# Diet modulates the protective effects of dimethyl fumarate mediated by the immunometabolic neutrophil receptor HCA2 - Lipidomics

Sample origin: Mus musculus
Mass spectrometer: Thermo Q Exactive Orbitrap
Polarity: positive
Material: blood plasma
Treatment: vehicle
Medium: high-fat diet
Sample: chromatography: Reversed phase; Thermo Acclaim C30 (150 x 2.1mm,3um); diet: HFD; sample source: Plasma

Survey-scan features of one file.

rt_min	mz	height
14.61	850.5716	1.4e6
14.61	665.5860	1.3e6
14.61	1173.9978	1.2e6
14.61	617.5843	8.6e5
14.61	1212.0331	8.3e5
14.61	714.6026	7.1e5
14.61	918.5570	5.8e5
14.61	854.6606	5.7e5
14.61	633.4851	5.6e5
14.61	972.7333	5.1e5
14.61	986.5461	4.2e5
14.61	697.5762	3.9e5
14.61	816.6094	3.8e5
14.61	994.7159	3.8e5
14.61	838.5911	3.4e5
14.61	809.6198	2.6e5
14.61	1004.7666	2.5e5
14.66	603.5341	1.0e7
14.66	638.5718	8.4e6
14.66	1238.0494	2.4e6
14.66	659.5006	2.0e6
14.66	719.5579	1.9e6
14.66	339.2887	1.6e6
14.66	711.5139	4.4e5
14.66	621.5448	4.0e5
14.66	683.5010	3.0e5
14.68	850.6668	1.1e7
14.68	1264.0651	4.8e6
14.68	794.6413	1.3e6
14.68	770.6028	6.8e5
14.68	940.6360	2.6e5
14.72	802.5720	3.3e6
14.72	872.6496	2.3e6
14.72	796.6182	2.0e6
14.72	824.5530	1.5e6
14.72	1107.6166	8.8e5
14.72	780.5525	6.4e5
14.72	850.6310	4.5e5
14.72	1175.6037	4.4e5
14.72	820.6178	4.0e5
14.72	563.4424	3.0e5
14.78	846.6322	7.8e6
14.78	1456.2013	3.6e6
14.78	1593.2651	3.1e6
14.78	828.6427	2.5e6
14.78	971.6398	2.4e6
14.78	798.6369	2.1e6
14.78	1039.6277	1.3e6
14.78	1617.2542	9.6e5
14.78	870.1603	9.4e5
14.78	1639.2357	8.6e5
14.78	920.6433	7.6e5
14.78	706.5729	7.5e5
14.78	892.6785	7.1e5
14.78	914.6205	5.7e5
14.78	985.6572	4.6e5
14.78	1619.2790	3.8e5
14.78	961.6102	3.7e5
14.78	916.6778	3.2e5
14.78	913.6092	2.4e5
14.82	903.6523	1.1e7
14.82	1626.3592	1.0e7
14.82	876.6819	9.2e6
14.82	1242.0026	4.4e6
14.82	962.7186	3.6e6
14.82	851.6361	3.0e6
14.82	836.1648	2.1e6
14.82	1716.3278	2.1e6
14.82	814.6063	2.0e6
14.82	1659.3082	1.9e6
14.82	1275.9970	1.9e6
14.82	776.5903	1.4e6
14.82	1310.4926	1.3e6
14.82	795.6742	9.8e5
14.82	917.6686	9.2e5
14.82	1635.3209	7.4e5
14.82	1344.4863	6.7e5
14.82	1663.3321	5.1e5
14.82	1633.3046	4.8e5
14.82	872.7310	4.6e5
14.82	873.7342	4.5e5
14.82	904.1529	4.2e5
14.82	832.6181	3.5e5
14.88	744.6252	1.8e6
14.88	1589.6140	1.5e6
14.88	898.6656	1.5e6
14.88	1466.9042	1.3e6
14.88	1577.6179	1.3e6
14.88	1182.2734	1.1e6
14.88	775.9348	1.0e6
14.88	1528.8767	8.9e5
14.88	1344.9856	5.2e5
14.88	1596.8728	4.1e5
14.88	795.6088	4.0e5
14.88	718.6088	3.9e5
14.88	1108.6167	3.8e5
14.88	970.7248	3.5e5
14.88	781.5565	3.0e5
14.95	639.4373	3.4e6
14.95	585.4291	2.9e6
14.95	431.3875	2.8e6
14.95	808.6212	2.5e6
14.95	732.5889	2.4e6
14.95	429.3717	1.5e6
14.95	1482.2180	1.3e6
14.95	591.5700	9.3e5
14.95	667.6015	7.5e5
14.95	754.5712	5.2e5
15.00	838.6283	4.2e6
15.00	669.5415	2.1e6
15.00	994.7241	1.2e6
15.00	1625.2915	1.2e6
15.00	664.5863	8.8e5
15.00	629.5495	8.0e5
15.00	1603.3095	5.2e5
15.00	766.6070	2.7e5
15.05	643.5267	3.9e6
15.05	1622.3278	3.9e6
15.05	1430.1856	2.7e6
15.05	880.6009	2.3e6
15.05	638.5714	2.2e6
15.05	603.5341	2.0e6
15.05	1599.2759	1.8e6
15.05	819.6934	1.1e6
15.05	1601.3538	9.8e5
15.05	616.5634	9.0e5
15.05	894.6277	8.2e5
15.05	1215.9888	7.8e5
15.05	1577.2850	7.1e5
15.05	1281.8389	6.2e5
15.05	1627.2868	6.2e5
15.05	906.6154	6.0e5
15.05	1250.4824	5.9e5
15.05	1618.2657	5.3e5
15.05	1284.4858	5.0e5
15.05	1691.3203	4.3e5
15.05	948.5883	3.8e5
15.05	1459.2224	3.8e5
15.05	807.5744	2.5e5
15.05	962.6160	2.5e5
15.10	877.6378	9.4e6
15.10	1596.3112	6.5e6
15.10	756.5903	3.2e6
15.10	1574.3292	1.9e6
15.10	945.6259	1.9e6
15.10	1569.2692	1.8e6
15.10	825.6217	1.4e6
15.10	1203.4830	1.4e6
15.10	1013.6129	1.2e6
15.10	1591.2505	1.2e6
15.10	1613.2287	9.7e5
15.10	750.5757	9.1e5
15.10	891.6553	8.3e5
15.10	867.6088	8.1e5
15.10	1237.4785	7.9e5
15.10	1664.2988	7.5e5
15.10	810.1525	7.2e5
15.10	1081.5991	6.8e5
15.10	1609.2947	5.7e5
15.10	769.6569	5.2e5
15.10	778.5738	4.7e5
15.10	870.6355	4.6e5
15.10	771.6417	4.3e5
15.10	959.6399	4.2e5
15.10	1027.6268	4.1e5
15.10	854.6654	3.8e5
15.10	836.6162	3.8e5
15.10	1305.4639	3.8e5
15.10	800.5528	2.8e5
15.10	797.6636	2.8e5
15.10	935.5939	2.7e5
15.10	846.7175	2.7e5
15.10	804.5509	2.6e5
15.10	897.5888	2.4e5
15.15	641.5864	4.0e6
15.15	804.5866	3.3e6
15.15	826.5683	1.6e6
15.15	839.7000	1.5e6
15.15	601.5159	1.3e6
15.15	1455.2581	8.3e5
15.15	894.5577	7.6e5
15.15	861.6844	5.7e5
15.15	962.5431	4.5e5
15.15	1149.5903	3.8e5
15.15	1095.6195	3.3e5
15.15	627.5319	2.8e5
15.15	862.6731	2.8e5
15.15	1003.5833	2.5e5
15.21	792.6716	1.1e7
15.21	630.6186	6.2e6
15.21	668.5955	4.9e6
15.21	1620.3296	4.7e6
15.21	811.6857	4.5e6
15.21	892.6802	3.6e6
15.21	628.6029	2.2e6
15.21	1642.3404	1.4e6
15.21	646.6132	1.2e6
15.21	1645.3430	1.2e6
15.21	612.6079	9.2e5
15.21	853.6866	8.2e5
15.21	914.6621	7.0e5
15.21	1632.3100	4.0e5
15.21	833.5841	3.2e5
15.21	1013.7362	2.6e5
15.25	680.5835	1.1e6
15.25	1217.8234	5.8e5
15.25	900.6498	5.7e5
15.25	890.6214	3.3e5
15.25	1036.6264	3.2e5
15.25	1212.8711	2.3e5
15.29	685.5375	1.6e6
15.29	1195.8416	5.5e5
15.29	693.5428	3.3e5
15.32	996.7434	9.7e5
15.40	758.6070	6.1e6
15.40	529.4621	4.2e6
15.40	671.5229	2.9e6
15.40	806.6099	2.4e6
15.40	617.5873	1.9e6
15.40	666.5676	1.9e6
15.40	780.5893	1.4e6
15.40	569.4544	1.1e6
15.40	802.5716	7.8e5
15.40	545.4569	6.6e5
15.40	828.5878	5.7e5
15.40	473.3992	5.2e5
15.40	546.4625	4.3e5
15.40	870.5578	4.0e5
15.40	555.5815	3.9e5
15.40	850.5722	3.8e5
15.40	938.5463	2.8e5
15.40	687.4968	2.2e5
15.45	766.6565	1.2e7
15.45	784.6675	9.6e6
15.45	866.6638	8.3e6
15.45	604.6031	5.1e6
15.45	970.7270	3.3e6
15.45	642.5800	2.0e6
15.45	888.6461	1.4e6
15.45	1590.3097	1.3e6
15.45	1620.3305	1.3e6
15.45	788.6182	1.2e6
15.45	586.5925	9.0e5
15.45	602.5877	7.3e5
15.45	654.6402	6.6e5
15.45	874.6313	5.6e5
15.45	992.7087	5.1e5
15.45	620.5978	3.8e5
15.45	1010.6112	3.7e5
15.45	622.6137	3.0e5
15.49	850.6686	3.5e6
15.49	872.6514	6.9e5
15.49	669.6201	4.6e5
15.49	956.6332	3.4e5
15.49	851.6408	2.5e5
15.49	820.6212	2.4e5
15.49	631.5273	2.3e5
15.49	762.6384	2.2e5
15.49	918.6986	2.2e5
15.54	903.6556	3.1e6
15.54	906.2602	3.0e6
15.54	1039.6308	7.7e5
15.54	864.6852	6.0e5
15.54	1107.6180	5.6e5
15.54	1175.6059	3.9e5
15.54	933.7164	3.8e5
15.54	893.6262	3.4e5
15.54	813.7655	3.4e5
15.54	1053.6456	2.5e5
15.57	971.6434	1.1e6
15.57	902.7004	6.9e5
15.57	920.6453	2.7e5
15.57	813.6078	2.7e5
15.60	685.4375	3.7e5
15.60	900.6850	3.1e5
15.60	750.4086	2.6e5
15.62	721.5745	4.2e5
15.62	758.6425	3.2e5
15.64	1079.9001	6.2e5
15.64	1520.9193	4.3e5
15.64	794.6079	3.3e5
15.64	551.4444	2.4e5
15.67	1498.9386	6.0e5
15.67	1515.9654	2.7e5
15.70	688.6231	1.9e6
15.70	666.6410	1.4e6
15.70	667.6041	4.6e5
15.70	917.6729	2.7e5
15.74	842.6649	9.7e6
15.74	827.7030	3.1e6
15.74	808.6237	2.5e6
15.74	864.6469	1.3e6
15.74	972.7444	1.2e6
15.74	593.5997	9.2e5
15.74	849.6850	7.3e5
15.74	811.6677	6.7e5
15.74	839.6759	5.7e5
15.74	830.6051	5.6e5
15.74	615.5813	5.4e5
15.74	946.7288	4.9e5
15.74	852.5879	4.1e5
15.74	648.6298	2.3e5
15.78	789.6859	2.9e6
15.78	832.6657	1.6e6
15.78	656.5970	9.4e5
15.78	784.6241	4.9e5
15.78	932.6350	4.6e5
15.78	752.6212	4.3e5
15.78	792.6714	4.1e5
15.78	992.7641	3.7e5
15.78	810.6861	3.7e5
15.78	1014.7475	2.8e5
15.78	593.4554	2.6e5
15.78	630.6198	2.4e5
15.81	727.4842	3.7e5
15.81	616.6048	3.3e5
15.81	634.6151	2.4e5
15.84	705.5019	5.5e5
15.88	737.5709	6.7e5
15.88	935.7318	5.2e5
15.88	732.6154	4.7e5
15.88	711.5551	2.6e5
15.88	619.6035	2.4e5
15.91	662.6070	4.3e6
15.91	640.6250	3.3e6
15.91	622.6142	5.5e5
15.94	869.6868	7.8e5
15.94	746.6066	5.3e5
15.99	833.7101	2.2e6
15.99	684.6506	8.9e5
15.99	804.6487	8.6e5
15.99	846.7060	7.6e5
15.99	855.6927	7.3e5
15.99	996.7419	4.7e5
15.99	808.6629	3.3e5
15.99	796.6232	3.3e5
15.99	1463.2846	3.0e5
15.99	1231.5929	2.8e5
15.99	677.5481	2.5e5
16.02	891.6546	5.2e6
16.02	959.6422	1.8e6
16.02	1027.6299	1.3e6
16.02	1095.6178	9.4e5
16.02	630.5799	9.2e5
16.02	874.6679	5.6e5
16.02	1163.6053	5.3e5
16.02	881.6255	5.2e5
16.02	837.6576	4.9e5
16.02	908.6447	4.6e5
16.02	1624.3463	4.4e5
16.02	905.6694	4.4e5
16.02	590.5875	4.0e5
16.02	839.6383	3.9e5
16.02	973.6575	3.4e5
16.02	949.6124	3.1e5
16.02	1109.6329	2.9e5
16.02	764.5928	2.9e5
16.02	824.1689	2.9e5
16.02	1017.6013	2.6e5
16.05	948.7425	5.4e5
16.05	964.7378	3.6e5
16.05	1041.6455	3.4e5
16.05	517.4615	3.1e5
16.05	830.6635	2.9e5
16.05	797.6280	2.9e5
16.05	976.6305	2.5e5
16.08	876.6846	9.6e5
16.08	904.7158	6.9e5
16.08	832.7029	3.1e5
16.08	1085.5875	2.3e5
16.11	829.2669	5.0e5
16.11	830.2677	4.5e5
16.16	831.6986	3.1e5
16.18	810.6384	3.0e6
16.18	832.6205	8.0e5
16.18	669.6191	6.1e5
16.18	854.6021	5.8e5
16.18	922.5898	2.5e5
16.22	889.6911	3.2e5
16.22	888.6496	2.9e5
16.22	600.6088	2.7e5
16.25	820.6649	1.1e7
16.25	780.6729	3.4e6
16.25	798.6840	3.0e6
16.25	618.6193	1.6e6
16.25	834.6382	1.0e6
16.25	830.7103	9.5e5
16.25	656.5965	9.5e5
16.25	668.6563	9.1e5
16.25	616.6040	3.6e5
16.25	998.7597	3.1e5
16.25	579.5361	2.4e5
16.28	619.5283	1.5e6
16.28	671.5597	1.4e6
16.28	839.6745	6.4e5
16.28	758.6075	5.8e5
16.28	631.5666	4.2e5
16.28	666.6045	3.5e5
16.31	880.6772	6.6e5
16.34	645.5443	3.7e6
